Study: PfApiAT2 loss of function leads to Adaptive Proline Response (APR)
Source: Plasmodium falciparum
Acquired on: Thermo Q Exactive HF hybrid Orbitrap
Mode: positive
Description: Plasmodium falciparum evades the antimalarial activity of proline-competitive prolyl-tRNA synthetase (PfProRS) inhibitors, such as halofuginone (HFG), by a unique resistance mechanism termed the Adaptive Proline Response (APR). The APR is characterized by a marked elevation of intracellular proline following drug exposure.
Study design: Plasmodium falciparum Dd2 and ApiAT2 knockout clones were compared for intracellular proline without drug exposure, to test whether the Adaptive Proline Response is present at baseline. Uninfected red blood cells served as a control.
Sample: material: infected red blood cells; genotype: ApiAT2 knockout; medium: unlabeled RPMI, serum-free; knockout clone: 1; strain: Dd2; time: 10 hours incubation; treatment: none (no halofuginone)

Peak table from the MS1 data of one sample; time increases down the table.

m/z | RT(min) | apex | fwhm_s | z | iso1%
118.065 | 9.93 | 7.7e5 | 6 | - | -
186.214 | 9.93 | 6.7e5 | 9 | - | -
158.154 | 9.93 | 4.6e5 | 8 | - | -
219.134 | 9.93 | 4.6e5 | 4 | - | -
187.218 | 9.93 | 2.9e5 | 5 | - | -
376.255 | 9.93 | 2.0e5 | 6 | 1 | 22
189.179 | 9.94 | 1.8e6 | 8 | - | -
171.149 | 9.94 | 5.8e5 | 89 | - | -
214.079 | 9.95 | 3.5e5 | 46 | - | -
125.986 | 9.99 | 1.7e6 | 2 | - | -
167.013 | 9.99 | 1.2e6 | 47 | - | -
144.982 | 9.99 | 1.1e6 | 4 | - | -
107.070 | 9.99 | 3.9e5 | 181 | - | -
275.207 | 10.00 | 5.4e5 | 4 | 1 | 11
239.139 | 10.00 | 2.3e5 | 7 | 1 | 19
72.081 | 10.01 | 1.2e6 | 6 | - | -
171.149 | 10.01 | 9.2e5 | 8 | - | -
84.960 | 10.01 | 5.9e5 | 8 | - | -
158.154 | 10.01 | 4.1e5 | 2 | - | -
362.758 | 10.01 | 6.5e5 | 4 | 2 | 43
186.213 | 10.01 | 5.7e5 | 6 | - | -
187.218 | 10.01 | 2.8e5 | 5 | - | -
242.175 | 10.01 | 2.1e5 | 5 | 3 | 48
100.076 | 10.02 | 2.1e5 | 11 | - | -
212.121 | 10.02 | 2.4e5 | 3 | - | -
187.218 | 10.03 | 2.7e5 | 5 | - | -
118.065 | 10.06 | 7.4e5 | 2 | - | -
186.214 | 10.07 | 6.0e5 | 7 | - | -
223.634 | 10.09 | 4.5e5 | 5 | 2 | 23
72.081 | 10.09 | 9.7e5 | 1 | - | -
124.087 | 10.09 | 8.5e5 | 3 | - | -
118.065 | 10.09 | 7.1e5 | 3 | - | -
286.105 | 10.09 | 2.5e5 | 4 | 1 | 14
186.214 | 10.11 | 5.8e5 | 5 | - | -
214.079 | 10.11 | 3.8e5 | 31 | - | -
125.986 | 10.11 | 1.6e6 | 2 | - | -
144.982 | 10.11 | 1.2e6 | 6 | - | -
187.219 | 10.11 | 2.7e5 | 6 | - | -
164.136 | 10.11 | 2.1e5 | 58 | - | -
72.081 | 10.11 | 9.3e5 | 5 | - | -
129.139 | 10.11 | 5.2e5 | 37 | - | -
144.982 | 10.14 | 1.1e6 | 3 | - | -
125.986 | 10.15 | 1.7e6 | 4 | - | -
131.163 | 10.15 | 5.8e5 | 2 | 1 | 8
214.102 | 10.15 | 2.8e5 | 1 | - | -
186.214 | 10.16 | 5.6e5 | 4 | - | -
187.218 | 10.16 | 2.7e5 | 2 | - | -
124.087 | 10.16 | 7.8e5 | 2 | - | -
118.065 | 10.16 | 6.8e5 | 2 | - | -
186.213 | 10.17 | 6.4e5 | 10 | - | -
336.046 | 10.17 | 2.2e5 | 20 | - | -
310.044 | 10.17 | 2.2e5 | 9 | - | -
352.072 | 10.18 | 2.7e5 | 8 | - | -
216.096 | 10.18 | 2.2e5 | 15 | - | -
312.046 | 10.18 | 2.1e5 | 7 | - | -
124.087 | 10.19 | 8.1e5 | 2 | - | -
147.076 | 10.19 | 4.0e5 | 47 | - | -
351.070 | 10.19 | 2.8e5 | 9 | - | -
334.044 | 10.19 | 2.7e5 | 20 | - | -
144.982 | 10.19 | 1.0e6 | 2 | - | -
353.073 | 10.19 | 2.1e5 | 6 | - | -
311.046 | 10.19 | 2.4e5 | 9 | - | -
187.218 | 10.20 | 2.7e5 | 2 | - | -
125.986 | 10.21 | 1.5e6 | 2 | - | -
83.060 | 10.21 | 4.4e5 | 25 | - | -
335.046 | 10.21 | 3.3e5 | 25 | - | -
72.081 | 10.23 | 7.1e5 | 2 | - | -
187.218 | 10.23 | 2.6e5 | 4 | - | -
125.986 | 10.23 | 1.4e6 | 3 | - | -
124.087 | 10.23 | 7.7e5 | 2 | - | -
324.212 | 10.23 | 3.2e5 | 11 | - | -
362.758 | 10.23 | 2.7e5 | 5 | 1 | 16
144.982 | 10.24 | 1.0e6 | 1 | - | -
215.618 | 10.24 | 4.5e5 | 4 | - | -
118.065 | 10.25 | 7.1e5 | 3 | - | -
72.081 | 10.26 | 7.0e5 | 1 | - | -
143.997 | 10.26 | 4.6e5 | 85 | - | -
309.228 | 10.26 | 2.2e5 | 5 | - | -
144.982 | 10.26 | 1.1e6 | 2 | - | -
124.087 | 10.28 | 9.7e5 | 3 | - | -
84.960 | 10.28 | 5.5e5 | 23 | - | -
114.092 | 10.28 | 4.4e5 | 112 | - | -
118.065 | 10.29 | 7.1e5 | 2 | - | -
187.218 | 10.29 | 2.7e5 | 1 | - | -
122.587 | 10.29 | 4.3e5 | 4 | - | -
124.087 | 10.31 | 1.0e6 | 6 | - | -
129.139 | 10.31 | 5.7e5 | 13 | - | -
146.980 | 10.31 | 5.5e5 | 14 | - | -
187.218 | 10.31 | 3.0e5 | 5 | - | -
146.154 | 10.31 | 2.7e5 | 68 | - | -
157.083 | 10.31 | 2.0e5 | 10 | - | -
118.065 | 10.32 | 7.2e5 | 5 | - | -
186.213 | 10.33 | 6.7e5 | 11 | - | -
385.273 | 10.33 | 2.5e5 | 5 | - | -
256.850 | 10.33 | 2.3e5 | 4 | 3 | 40
125.986 | 10.33 | 1.4e6 | 5 | - | -
144.982 | 10.33 | 1.0e6 | 2 | - | -
72.081 | 10.33 | 7.1e5 | 5 | - | -
114.092 | 10.33 | 4.2e5 | 14 | - | -
384.771 | 10.35 | 4.7e5 | 4 | 1 | 20
